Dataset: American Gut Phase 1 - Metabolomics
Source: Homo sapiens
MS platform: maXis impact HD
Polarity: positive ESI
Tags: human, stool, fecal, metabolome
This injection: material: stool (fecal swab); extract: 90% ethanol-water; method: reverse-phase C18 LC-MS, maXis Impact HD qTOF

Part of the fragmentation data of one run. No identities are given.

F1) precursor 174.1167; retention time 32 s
{167.9490,100.0 131.0214,97.6 150.0345,83.7 165.1114,74.4 88.0158,72.1 130.0593,65.1 150.0117,65.1 97.0642,62.8 121.9941,62.8 118.0818,51.2 87.0403,48.8 129.0956,41.9 149.9642,39.5 112.0033,37.2}

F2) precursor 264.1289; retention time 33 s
{246.1328,100.0 200.1274,69.6 228.1225,38.6 247.1358,19.4 131.0562,14.1 218.1376,14.0 182.1166,12.2 201.1313,8.7 86.0960,8.0 229.1235,6.5 183.1225,4.4 190.0710,3.8 219.1376,3.2 128.1061,3.0 126.0871,2.9 132.0614,2.8 132.0991,2.8 156.1031,2.6 85.0273,2.4 135.0777,2.4 144.1006,2.2 248.1383,2.0}

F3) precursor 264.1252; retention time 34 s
{246.1319,100.0 200.1268,47.8 228.1209,28.0 218.1364,15.3 247.1352,10.5 131.0576,8.4 182.1165,7.8 201.1315,7.6 128.1069,4.6 132.1028,3.9 86.0953,3.8 219.1347,3.5 190.0693,2.2}

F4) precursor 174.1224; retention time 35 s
{174.1236,100.0 87.0463,14.8 117.0693,8.5 132.9536,8.2 125.0684,7.9 141.0332,7.9 150.0162,7.9 129.1057,6.6 142.9689,5.7 85.9599,5.4 128.0673,5.1}

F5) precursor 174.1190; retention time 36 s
{174.1223,100.0 150.0152,13.2 104.0683,12.2 138.0023,8.3 129.1008,7.8 150.9879,6.8 149.9455,5.9 128.1090,4.9}

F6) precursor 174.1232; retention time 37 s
{174.1221,100.0 172.1107,11.6 125.0694,11.3 87.0421,10.9 139.9705,8.2 84.0770,7.5 138.9622,6.1}

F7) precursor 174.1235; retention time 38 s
{174.1228,100.0 131.0852,9.5 104.0671,8.9 87.0361,8.4 117.9373,8.4 125.0717,8.1 126.9353,7.8 136.9300,7.5 129.1035,6.9 156.1164,6.9 171.1495,6.3 100.9885,5.5 146.9682,5.2}

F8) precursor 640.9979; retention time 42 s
{287.9481,100.0 503.7848,68.5 385.4259,64.8 508.9864,55.5 196.0252,53.7 583.9765,51.8 597.2401,51.8 602.0167,51.8 347.0009,46.3 387.0659,46.3 549.0784,46.3 603.0488,44.5 374.2031,38.9 621.9466,38.9 455.9082,37.0 457.2641,37.0 512.8835,37.0 500.0039,35.2 603.0215,35.2 558.9009,33.3 521.1965,31.5 284.9507,29.6}

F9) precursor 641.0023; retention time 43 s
{641.0034,100.0 283.1423,60.6 494.4673,60.6 604.4631,51.5 425.1735,48.5 158.9534,42.4 509.1166,42.4 569.4530,39.4 306.8820,36.4 450.1093,36.4 534.9609,36.4 611.2224,34.8 194.0084,33.3 310.9664,33.3 617.9651,30.3 637.9868,27.3 340.8026,25.8 435.9787,25.8 436.7908,25.8 488.9780,25.8}

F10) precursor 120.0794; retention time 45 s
{120.0805,100.0 103.0537,12.3}

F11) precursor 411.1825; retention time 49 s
{411.1829,100.0 142.9475,10.1 230.9645,7.8 117.0917,7.5 97.0263,7.0 381.8413,6.4 233.7803,5.9 237.0027,5.6 359.2487,5.6 363.0434,5.3 367.2137,5.3 350.9074,5.0 387.9829,4.7}

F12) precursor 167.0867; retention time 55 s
{120.0795,100.0 121.0825,12.4 167.0880,5.4 149.0584,4.5 103.0526,3.4 131.0460,3.0}

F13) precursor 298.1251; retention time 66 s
{280.1171,100.0 234.1096,66.3 262.1083,33.7 281.1121,17.2 131.0547,16.4 235.1090,15.0 132.0804,13.6 91.0528,12.4 120.0791,12.4 198.0839,11.2 144.0788,10.6 162.0876,9.8 117.0728,6.6 252.1105,6.4 153.0687,6.0 120.0604,5.6 161.0817,5.6 166.0845,5.6 263.1006,5.0 281.1454,5.0 171.0759,4.8 156.0814,4.6}

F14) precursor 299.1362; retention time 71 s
{280.1135,100.0 234.1123,42.8 263.1095,18.8 120.0795,13.6 252.1239,12.3 130.0667,11.7 262.1034,11.6 152.0594,9.7 281.1154,9.1 216.1061,7.4 162.0919,7.2 107.0538,6.8 85.1027,6.2 115.9630,6.2 217.1026,6.2 174.0887,6.1 289.0671,5.5 198.0953,5.3 235.1120,5.3 245.2209,5.1 205.1452,4.9 208.1009,4.9}

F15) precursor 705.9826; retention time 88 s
{644.0078,100.0 705.9728,13.6 406.9479,11.3 470.1381,8.5 549.7046,8.2 291.9124,7.1 518.0298,6.8 575.1548,6.8 630.6921,6.2 444.0490,5.9 629.9886,5.9 642.5067,5.9 666.0571,5.9 576.7769,5.6 645.0185,5.6 353.9362,5.4 591.9650,5.4 339.2256,5.1 589.2036,5.1 677.9792,5.1 690.9069,5.1 385.2394,4.5}

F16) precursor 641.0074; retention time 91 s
{640.9993,100.0 411.1789,57.4 145.0621,42.7 447.9274,41.2 619.2162,39.7 389.4498,38.2 593.9028,38.2 269.9333,36.8 289.0277,33.8 155.0859,30.9 282.8909,27.9 582.0124,27.9 497.9998,25.0 602.0315,25.0 441.7534,23.5 521.9944,23.5}

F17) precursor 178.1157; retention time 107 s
{119.0487,100.0 150.0138,34.0 163.9871,20.5 156.0967,18.6 92.0536,16.7 143.9752,16.7 91.0490,14.1 120.0502,14.1 102.0535,13.5 130.0825,13.5 158.1531,11.5 160.9637,10.3}

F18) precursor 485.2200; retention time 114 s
{485.2193,100.0 461.0165,8.6 86.0942,7.9 192.1017,7.7 228.0240,7.7 410.1673,6.7 249.9994,6.2 348.1236,5.5 459.8174,5.0 290.1048,4.6 306.0537,4.6 327.0060,4.6 474.9033,4.6 205.1312,4.3 301.8770,4.3 172.0652,4.1}

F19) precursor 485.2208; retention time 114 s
{485.2191,100.0 398.0854,8.3 370.1287,6.1 483.2166,5.7 282.1441,5.4 290.9739,5.4 360.9989,5.2 463.9757,5.2 299.9470,4.7 382.0643,4.3 199.1510,4.0 367.9261,4.0}

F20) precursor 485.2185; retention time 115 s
{485.2194,100.0 425.4290,11.5 438.1294,10.9 312.1581,9.8 447.1727,8.9 407.0269,8.7 228.0757,8.4 461.0529,8.1 476.1526,8.1 159.0746,7.8 483.2252,7.5 218.9955,7.3 214.8776,7.0 467.1642,7.0 344.0976,6.4 443.9980,5.9 229.0968,5.6 265.0817,5.3 311.0548,5.3 459.2311,4.7}

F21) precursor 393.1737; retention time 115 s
{393.1730,100.0 107.0861,15.6 347.1995,9.7 108.0411,9.0 203.0424,8.5 314.0962,7.7 249.0606,7.4 218.1324,6.9 197.1234,6.7 205.0933,6.4 199.0302,5.6 207.0426,5.6 273.0970,5.6 283.9858,5.1 351.2057,5.1 327.1709,4.9 349.9605,4.9 375.1587,4.9 373.1712,4.6 374.1186,4.6}

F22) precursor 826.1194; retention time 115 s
{622.0295,100.0 205.0959,36.1 188.0722,13.5 623.0333,11.8 245.9335,9.8 248.9108,6.5 468.9643,6.3 393.9745,6.1 624.0449,5.6 761.9882,5.0 311.3764,4.8 209.0815,4.7 334.9538,4.5 373.2947,4.5 556.8951,4.5 433.9835,4.4 620.8971,4.4 250.0685,4.2 520.9322,4.2 623.0783,4.2 136.0354,4.0 309.9299,4.0}

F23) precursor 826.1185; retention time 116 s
{622.0286,100.0 205.0964,47.9 623.0269,23.0 188.0685,20.2 394.1463,11.6 146.0628,8.7 413.9672,7.4 339.8853,6.9 477.9811,6.1 189.0817,5.7 558.0193,5.7 540.0159,5.5 733.0947,5.5 279.1326,5.4 393.9532,4.9 257.0122,4.7 353.9488,4.7 641.9725,4.7 715.9583,4.7 207.0996,4.2 332.9531,4.2 392.3887,4.2}

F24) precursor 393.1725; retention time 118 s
{393.1740,100.0 83.0572,9.4 266.0491,8.9 175.1104,8.1 227.2086,8.1 148.8964,7.8 391.0896,7.8 217.1546,7.5 321.1239,7.5 207.0254,6.9 316.9638,6.9 331.1121,6.7 230.0761,6.4 267.1695,6.4 317.0968,5.8 374.6860,5.8 187.0070,5.3 263.0811,5.3 274.1045,5.3 265.0766,5.0 223.8856,4.7 365.1972,4.7}

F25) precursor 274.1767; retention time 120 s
{129.1007,100.0 142.1575,58.6 83.0473,34.7 132.0726,33.3 268.9448,33.3 141.0003,32.0 234.9537,30.7 120.0760,28.0 173.0059,25.3 247.0701,25.3 91.0523,24.0 172.9495,21.3 257.0599,21.3}

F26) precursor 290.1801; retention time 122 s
{290.1764,100.0 216.9518,44.2 130.0942,40.7 110.0651,38.4 136.0765,34.9 249.9401,33.7 76.0379,32.6 105.0711,32.6 213.1132,31.4 272.0511,30.2 182.1061,29.1 265.9214,29.1 127.0383,27.9 132.0961,27.9 260.0534,27.9 189.1160,25.6 231.0854,25.6 203.0324,24.4 227.2059,24.4 288.2672,22.1}

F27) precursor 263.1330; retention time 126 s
{261.1308,100.0 263.1346,78.6 253.1289,7.0 261.2289,6.5 257.9771,6.3 247.0308,5.7 144.0611,4.7 84.0452,4.5 148.1000,4.5 222.1732,4.3 246.0784,4.3 236.1362,4.1 209.1461,3.9 159.0815,3.8 245.0894,3.8 215.1310,3.4 116.9848,3.2 226.9452,3.2 261.0305,3.1 258.7533,2.9}

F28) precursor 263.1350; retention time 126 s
{261.1315,100.0 263.1335,74.0 196.0204,13.7 246.0329,13.4 89.0581,11.5 220.9300,11.5 157.0235,10.5 218.0869,9.4 258.0199,9.0 86.0946,8.7 120.0786,8.7 149.0389,8.3 213.9779,7.9 76.0182,7.2 244.1308,7.2 240.0143,6.9 163.0441,5.8}

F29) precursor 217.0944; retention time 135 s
{144.0789,100.0 171.0854,35.9 145.0826,23.4 195.1274,18.7 137.0326,18.2 151.9386,16.7 102.9703,15.8 142.0627,15.3 143.0115,15.3 198.1059,15.3 131.0047,14.8 176.9298,13.4 80.9481,12.9 155.0603,12.4 143.0683,12.0 185.0186,12.0 152.0680,11.0 192.0947,11.0 170.0682,10.0 133.9572,9.6 101.0572,8.6}

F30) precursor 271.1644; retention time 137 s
{271.1621,100.0 109.0688,8.3 252.9376,8.3 157.9958,7.5 210.0135,7.5 253.0725,7.5 161.0617,7.3 241.0833,6.2 171.1101,6.0 144.1008,5.7 244.1305,5.5 179.0207,4.5}

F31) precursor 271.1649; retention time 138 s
{271.1647,100.0 136.0770,12.0 136.9274,6.7 208.0364,6.3 108.0819,6.1 145.1032,6.1 172.1133,5.9 91.0530,5.7 152.0683,5.5 251.0951,5.5 255.1021,5.3 112.0821,5.1 193.9330,5.1 158.1143,4.9 227.9188,4.5 124.9482,4.3 83.0843,4.1 115.0854,4.1 154.0861,4.1 156.0078,3.9 226.9848,3.9 248.8957,3.9}

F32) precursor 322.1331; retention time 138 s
{320.1378,100.0 207.1139,17.3 322.1301,13.8 262.1320,8.2 223.1734,7.8 297.1682,6.3 132.0622,5.6 194.0681,5.4 303.1422,4.6 95.0501,4.5 251.0770,4.5 257.1768,4.1 292.1031,4.1 228.0675,3.5 233.1682,3.5 295.1050,3.0}

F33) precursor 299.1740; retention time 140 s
{283.1715,100.0 133.0836,62.4 299.1704,35.0 89.0589,26.0 177.1100,15.4 103.0369,15.2 284.1688,15.2 175.0933,13.2 135.1197,10.1 185.1252,10.1 136.0588,8.8 123.0530,8.1 222.0907,7.9 277.0847,7.0 255.1072,6.8 281.1452,6.8 116.0665,6.6 157.1367,6.6 184.0442,6.6 209.1223,6.6 87.0399,6.2 199.1757,5.7}

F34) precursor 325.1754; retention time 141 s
{325.1773,100.0 207.1102,22.6 225.1239,5.0 243.1432,4.8 189.1005,3.5 260.1758,3.4 281.0313,3.4 111.0594,3.2 294.8861,3.2 165.0583,3.1 284.0700,3.0 323.1914,3.0 309.2241,2.7 305.1165,2.6 181.0606,2.5 125.0673,2.4 191.0932,2.4 273.0016,2.2 307.1364,2.2 89.0537,2.1 194.1171,2.1 220.1052,2.1}

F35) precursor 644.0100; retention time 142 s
{644.0099,100.0 602.0266,16.0 641.0023,10.0 357.1571,9.8 220.1333,8.6 510.0434,8.6 536.9956,8.6 387.9589,8.0 583.0628,8.0 180.9445,7.8 630.7238,7.3 363.1262,6.9 636.8923,6.7 202.0879,6.0 377.1159,5.5 417.9892,5.5 484.0925,5.5 179.0334,5.3 349.0112,5.3 467.3423,5.3 505.9435,5.3 583.3499,5.3}

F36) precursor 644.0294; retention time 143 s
{602.0145,100.0 641.4493,73.6 642.2418,64.2 363.1619,58.5 379.1052,58.5 163.0736,56.6 248.9809,54.7 641.0316,52.8 274.9349,49.1 312.0157,49.1 494.8914,49.1 218.0155,47.2 339.1212,43.4 410.8109,43.4 321.1329,41.5 532.1106,41.5 567.1486,41.5 620.0909,41.5 458.1317,39.6 607.1935,39.6 636.6642,39.6 641.5068,39.6}

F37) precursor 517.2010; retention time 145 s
{517.2007,100.0 437.2340,59.6 419.2402,23.7 437.1806,16.3 499.1931,16.0 439.2412,12.8 91.0762,12.5 223.1291,11.5 341.0645,10.9 438.2407,10.3 451.1671,9.9 241.0978,9.6 384.9327,9.6 134.0833,9.3 515.1948,9.3 353.9513,9.0 468.1179,9.0 299.1513,8.7 425.0892,8.7 249.9621,8.3 468.2842,8.3 471.1728,8.3}

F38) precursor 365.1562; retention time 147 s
{365.1543,100.0 363.1649,76.9 182.0825,22.0 223.1535,9.9 324.8700,9.1 243.1553,8.3 174.1082,7.5 176.1083,6.7 186.0934,6.7 264.1321,6.7 340.2210,6.7 326.6591,6.3 241.1169,5.9 211.1417,5.1 233.1707,5.1 347.1941,5.1 190.1289,4.9 116.0751,4.8 176.9356,4.8 182.0105,4.8 245.9842,4.8 319.1445,4.8}

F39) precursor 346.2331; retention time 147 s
{327.1999,100.0 89.0591,49.7 133.0851,44.5 328.2027,26.0 344.2255,11.6 177.1095,10.3 221.1383,7.0 134.0883,6.0 329.2030,4.1 178.1157,3.8 90.0646,3.2 283.1753,3.1 239.1460,2.3}

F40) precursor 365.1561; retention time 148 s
{363.1635,100.0 365.1573,44.9 305.1555,11.4 168.0611,3.5 318.1194,3.0 240.1552,2.6 182.0813,2.2 309.1599,2.1 262.8641,2.0}

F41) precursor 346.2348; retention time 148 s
{327.2008,100.0 89.0590,42.4 133.0847,39.9 328.2041,26.2 177.1102,13.7 344.2243,7.4 134.0886,4.4 239.1477,4.1 329.2080,3.9 283.1729,3.9 221.1348,3.3 90.0613,2.6}

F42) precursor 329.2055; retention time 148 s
{327.2005,100.0 89.0586,96.6 133.0848,87.1 177.1109,62.6 134.0893,16.1 239.1436,11.5 283.1757,11.1 329.2036,8.5 90.0604,7.8 221.1407,5.8 91.0726,5.2 116.0683,4.7 178.1154,4.6 185.1600,4.4 327.1567,3.9 272.1152,3.3 200.0023,3.2 186.1658,3.1 284.1761,3.1 186.1449,2.7 239.1112,2.3 277.0690,2.3}

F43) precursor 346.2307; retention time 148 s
{327.2005,100.0 133.0845,37.0 89.0592,32.2 328.2037,25.8 177.1118,15.2 344.2275,6.3 283.1752,4.8 329.2085,3.9 134.0879,3.6 178.1146,2.2 221.1356,2.0}

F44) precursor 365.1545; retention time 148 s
{363.1620,100.0 365.1566,13.4 305.1571,8.0}

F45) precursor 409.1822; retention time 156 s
{407.1867,100.0 409.1833,67.8 349.1841,11.1 153.0749,4.3 105.0229,3.2 133.0827,3.1 214.8592,3.1 394.1991,3.1 186.0923,2.9 307.1210,2.8 156.0577,2.7 132.1048,2.6 291.1521,2.6 365.8398,2.6 374.4049,2.5 158.1014,2.4 224.1003,2.3 318.8992,2.3 321.1028,2.3 387.1048,2.3 406.2190,2.2 161.0676,2.1}

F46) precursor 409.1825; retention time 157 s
{407.1880,100.0 409.1868,19.6 349.1830,6.8}

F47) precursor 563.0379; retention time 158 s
{293.0125,100.0 294.0170,18.4 311.0210,12.0 295.0111,10.9 283.1094,2.3 194.9990,2.3 360.9664,2.3 313.0220,2.2 481.2585,2.2 374.1741,2.0 526.9674,2.0}

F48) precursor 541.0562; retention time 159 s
{271.0303,100.0 156.0102,47.6 273.0259,12.7 272.0345,9.7 157.0144,4.2 158.0033,3.9}

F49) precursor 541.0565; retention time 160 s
{271.0311,100.0 156.0098,45.2 272.0352,13.5 273.0239,7.8 157.0088,5.0 270.9876,4.7 293.0120,4.6 116.0255,4.0 273.0838,3.3 391.0660,2.9 270.1453,2.7 460.2975,2.6 225.0420,2.6 231.0871,2.6 363.0142,2.6 125.0566,2.5 149.9538,2.5 273.1263,2.5 354.1627,2.3 396.2510,2.3 459.2894,2.2 156.1467,2.2}

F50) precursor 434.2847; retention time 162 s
{415.2529,100.0 133.0845,36.8 432.2776,30.3 89.0589,28.9 416.2560,26.3 177.1113,21.9 221.1374,5.6 417.2568,4.6 371.2250,4.4 87.0434,3.9 134.0876,3.2 327.1964,2.8 178.1113,2.3 283.1783,2.3 265.1643,2.3}

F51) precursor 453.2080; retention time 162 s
{453.2087,100.0 451.2164,96.2 217.1090,7.6 407.1812,7.6 450.2258,7.6 122.0701,6.4 152.0790,6.4 446.2224,6.2 196.0594,6.0 199.0563,6.0 270.8603,5.9 209.0921,5.7 145.0630,5.5 156.0780,5.5 87.0415,4.7 219.1242,4.7 173.0137,4.5 349.1747,4.5 357.0847,4.3 388.6736,4.3 393.0994,4.3 414.2039,4.3}

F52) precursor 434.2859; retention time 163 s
{415.2534,100.0 133.0847,34.0 432.2790,33.4 89.0587,29.7 416.2552,23.8 177.1117,19.1 221.1365,5.8 371.2263,3.8 417.2586,3.2 327.1995,2.9 134.0864,2.8 265.1627,2.1 178.1121,2.1 434.2859,2.0}

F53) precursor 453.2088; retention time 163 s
{453.2080,100.0 451.2143,69.5 451.1504,7.0 242.0159,5.9 222.0131,5.1 252.1556,5.1 442.8346,5.1 154.0831,4.8 275.1125,4.6 323.1046,4.6 379.1840,4.6 397.8297,4.5 130.0653,4.3 277.0986,4.3 200.1300,4.0 299.0861,3.9 346.8370,3.9 393.2155,3.7 184.1114,3.2 209.0626,3.2 307.1006,3.2 441.8594,3.2}

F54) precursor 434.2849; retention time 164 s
{415.2529,100.0 432.2790,36.1 133.0847,33.2 89.0589,32.7 416.2571,25.8 177.1108,18.4 417.2591,6.3 221.1369,5.7 327.1997,4.9 371.2269,3.1 134.0870,2.7 265.1646,2.4 283.1725,2.4}

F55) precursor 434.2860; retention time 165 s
{415.2520,100.0 89.0582,44.8 133.0849,39.7 432.2792,32.6 416.2579,23.4 177.1111,20.3 417.2602,6.8 221.1372,3.7 309.1907,3.3 90.0609,3.2 134.0877,3.0 371.2305,2.9 434.2884,2.9 178.1143,2.2 327.1955,2.1 87.0431,2.0}

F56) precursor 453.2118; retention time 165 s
{451.2133,100.0 453.2133,10.8 393.2104,8.5 394.2142,3.5}

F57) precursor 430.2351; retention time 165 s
{415.2536,100.0 133.0853,56.3 89.0586,41.5 177.1106,21.5 416.2572,14.4 103.0373,9.2 221.1388,5.3 87.0433,3.7 371.2226,3.3 239.1458,3.2 430.2333,2.8 134.0883,2.8 175.0949,2.7 265.1614,2.6 235.1147,2.4 283.1709,2.2}

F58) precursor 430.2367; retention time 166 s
{415.2539,100.0 133.0846,59.5 89.0583,58.1 177.1086,20.5 103.0383,15.9 371.2277,10.5 327.2031,7.6 87.0421,6.8 416.2569,6.8 131.0685,6.3 221.1391,5.6 88.0494,3.7 157.0874,3.5 283.1625,3.5 177.0255,3.1 310.0859,3.1 191.0802,3.0 158.1182,2.9 385.1985,2.9 82.0630,2.8 253.0477,2.8 219.1173,2.7}

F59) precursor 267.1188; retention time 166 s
{267.1203,100.0 207.0842,13.2 146.0715,9.2 251.8184,9.2 167.1061,8.9 220.1336,8.9 119.0323,8.6 237.0520,8.2 209.0373,7.9 120.0791,7.6 176.0659,7.6 136.0574,7.2 223.0894,7.2 90.0343,6.9 219.8655,6.9 232.1209,5.3}

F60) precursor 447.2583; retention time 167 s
{429.2295,100.0 103.0369,58.7 89.0582,29.1 133.0842,19.1 177.1085,17.7 87.0434,13.3 447.2584,13.0 235.1202,12.4 83.0516,10.0 433.4780,9.8 297.1489,9.3 430.2339,8.9 393.2113,8.2 181.1060,7.9 224.9856,7.9 176.0956,7.7 186.1293,7.2 210.0731,7.2 288.1339,7.2 121.0823,7.0 429.1404,6.8 251.1486,6.1}
